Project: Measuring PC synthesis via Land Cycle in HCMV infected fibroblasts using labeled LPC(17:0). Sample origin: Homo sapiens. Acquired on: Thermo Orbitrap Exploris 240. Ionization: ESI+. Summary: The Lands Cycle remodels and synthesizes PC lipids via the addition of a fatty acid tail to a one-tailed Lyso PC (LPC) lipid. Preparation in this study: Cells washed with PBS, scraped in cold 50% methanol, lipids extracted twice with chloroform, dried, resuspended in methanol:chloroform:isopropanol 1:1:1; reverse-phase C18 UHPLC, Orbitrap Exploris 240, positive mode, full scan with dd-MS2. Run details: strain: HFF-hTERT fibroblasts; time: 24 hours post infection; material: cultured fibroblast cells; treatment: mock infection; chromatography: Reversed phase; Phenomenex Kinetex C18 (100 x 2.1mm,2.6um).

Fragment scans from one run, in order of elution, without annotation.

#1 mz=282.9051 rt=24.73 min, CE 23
96.0675 100
96.0495 93
76.0642 91

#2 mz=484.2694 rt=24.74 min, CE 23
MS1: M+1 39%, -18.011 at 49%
484.2728 100
351.2054 36
280.3172 34
204.0461 38
188.8577 34
173.1808 38
74.9482 37

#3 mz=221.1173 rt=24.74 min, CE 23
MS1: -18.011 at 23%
221.1173 100
90.9767 27
82.0710 6

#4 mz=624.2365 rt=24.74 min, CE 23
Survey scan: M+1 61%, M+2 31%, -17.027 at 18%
505.5811 77
221.0835 100
180.0985 67
164.1658 88
134.9641 73
109.8601 66

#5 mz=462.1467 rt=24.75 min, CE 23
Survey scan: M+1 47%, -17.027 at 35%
353.1433 21
275.0915 21
203.0855 100
93.0686 23
79.9426 20
72.0550 22

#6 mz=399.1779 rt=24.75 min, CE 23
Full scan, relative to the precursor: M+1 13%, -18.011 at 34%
399.1776 100
360.6764 3
342.8807 3
254.0400 3
222.0325 2
102.0736 3

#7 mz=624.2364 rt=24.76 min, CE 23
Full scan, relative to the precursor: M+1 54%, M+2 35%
590.9020 100
433.0005 91
366.0669 87
261.8709 84
251.9863 100
246.8121 87
168.0899 95

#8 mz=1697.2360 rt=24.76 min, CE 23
837.6588 85
793.7209 91
555.3539 100
482.5284 81
411.8468 85
323.6898 87
263.3066 84

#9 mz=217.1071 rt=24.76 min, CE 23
217.1067 100
143.8707 24
133.8379 24
54.0140 29

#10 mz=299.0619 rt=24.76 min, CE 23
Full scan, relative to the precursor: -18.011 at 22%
299.0617 100
243.0952 54
225.1277 76
181.1864 56
176.1677 58
131.1145 62
125.1581 56
83.0207 59
55.0630 58

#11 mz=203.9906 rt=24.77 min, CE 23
203.9900 100
202.0657 30
146.0736 18
53.9039 19

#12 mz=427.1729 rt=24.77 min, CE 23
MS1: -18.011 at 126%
427.1721 100
219.6331 22
119.6958 23
99.2688 25
85.3600 20
83.7595 19
81.2005 20
67.1913 22
55.8458 19
52.9292 18

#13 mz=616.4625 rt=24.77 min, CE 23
370.3881 96
191.9559 91
117.0611 81
109.3443 100

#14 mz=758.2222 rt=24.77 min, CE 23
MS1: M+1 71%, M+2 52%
758.2224 9
640.0731 5
503.1072 53
429.0887 64
415.0365 38
359.0281 38
355.0703 47
341.0179 9
299.0618 100
295.1042 10
283.1629 6
281.0507 26
239.0950 27
225.0430 10
221.0845 12
202.8594 6
167.0559 9
149.0451 11
136.1789 5

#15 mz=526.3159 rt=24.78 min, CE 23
513.4202 94
310.6490 100
277.4154 91
181.4452 89
126.9083 84
123.7318 92
111.5551 83
59.5384 90
58.7366 78

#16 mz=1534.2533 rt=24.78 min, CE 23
1470.7584 64
1424.3799 55
1207.8491 59
1003.3611 62
943.9026 59
724.7479 62
670.4412 53
657.1065 58
477.2884 54
462.8637 56
413.6077 56
288.6892 53
222.1553 58
202.0887 100

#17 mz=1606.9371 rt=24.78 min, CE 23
1394.3383 78
1274.7738 76
1195.8091 79
530.8267 79
511.1228 78
359.6933 100
351.7310 75
278.1418 70
221.4079 66

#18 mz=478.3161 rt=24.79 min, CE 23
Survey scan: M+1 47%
426.3154 91
193.7809 100
175.1230 98
155.8134 97
99.8660 93

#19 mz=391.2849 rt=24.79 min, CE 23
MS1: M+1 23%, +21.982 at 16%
371.3248 86
352.7315 100
203.0709 90
126.9174 91
92.1105 94
72.1059 93

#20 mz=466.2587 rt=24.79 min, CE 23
425.8817 100
292.1077 100
219.9106 90
140.8355 93
93.0433 91

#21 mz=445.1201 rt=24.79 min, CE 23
359.0276 100
215.9590 75
96.0411 66
94.8744 73

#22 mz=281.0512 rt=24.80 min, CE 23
281.0509 100
229.9650 34
167.3392 37
131.4531 39
82.8553 41
72.2028 34
53.7318 35
53.2254 33
52.7576 34
50.7067 40

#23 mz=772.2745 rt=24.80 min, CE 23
530.5706 85
295.1035 100
238.8312 82
212.1421 77

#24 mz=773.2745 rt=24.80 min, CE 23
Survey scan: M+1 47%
555.8203 79
497.8026 85
474.4902 76
445.8053 73
256.8951 75
214.7982 100
141.0759 76

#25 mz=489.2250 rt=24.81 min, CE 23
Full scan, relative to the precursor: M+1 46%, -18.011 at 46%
489.2249 100
418.9941 15
412.3093 10
353.4175 9
228.9387 7
202.0655 13
177.0369 9
149.9667 7

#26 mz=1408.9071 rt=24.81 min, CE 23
1217.1105 100
719.0449 81
584.3696 72
443.3109 72
329.3979 78
163.8053 71

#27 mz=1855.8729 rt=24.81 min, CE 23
1024.8263 100
916.9541 86
419.9140 87
310.7639 89
224.3320 75
210.8532 77
187.3478 69
170.9971 86
169.2851 80
156.2368 76
153.2103 98

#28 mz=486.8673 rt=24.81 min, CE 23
301.0322 100
214.9011 77
150.9245 79

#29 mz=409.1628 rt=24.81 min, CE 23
409.1617 100
332.8638 29
328.0011 29
171.0758 25
140.0411 26

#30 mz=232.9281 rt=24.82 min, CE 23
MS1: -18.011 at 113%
220.0167 100
150.1094 94
51.0041 81

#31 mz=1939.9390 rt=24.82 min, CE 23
1595.7616 100
745.6656 77
483.0627 93
405.3846 79
394.4541 93
329.1379 84
204.5234 78
167.5184 87
164.2912 79

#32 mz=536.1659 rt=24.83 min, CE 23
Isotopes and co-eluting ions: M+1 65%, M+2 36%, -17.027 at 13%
503.1071 55
430.4617 32
415.0374 51
299.0618 100
281.0498 34
273.8542 30
259.1297 28
204.2222 27
185.1215 28
164.9338 26
161.0445 28
97.9683 29
72.9022 25

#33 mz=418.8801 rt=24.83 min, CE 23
350.8938 60
346.0074 56
282.9063 100
270.9380 53
126.0888 51
123.9042 47
105.1101 63
97.1005 58
60.0053 52

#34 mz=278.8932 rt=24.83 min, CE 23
178.0313 100
155.8045 94
89.9162 89

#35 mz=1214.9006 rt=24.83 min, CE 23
987.5695 63
972.5356 61
635.5085 53
622.3198 60
592.0422 52
443.4114 51
415.0613 58
353.8230 52
221.9941 60
202.0887 100
188.0423 53
142.0574 53

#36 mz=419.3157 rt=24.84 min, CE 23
343.1122 68
326.0453 74
202.0656 100
124.0823 69

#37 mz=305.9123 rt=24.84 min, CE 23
222.3637 100
119.2376 70
97.3501 74
93.8342 67
67.8548 79

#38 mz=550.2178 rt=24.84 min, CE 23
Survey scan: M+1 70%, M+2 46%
96.9062 100
88.9782 84
73.9615 89
68.0034 90

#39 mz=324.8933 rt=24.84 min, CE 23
235.8071 95
189.1698 99
150.1603 89
127.9377 85
94.9091 100
70.0882 99

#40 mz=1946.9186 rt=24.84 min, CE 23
1839.1407 100
458.0601 79
404.6158 81
308.7439 77
272.7456 70
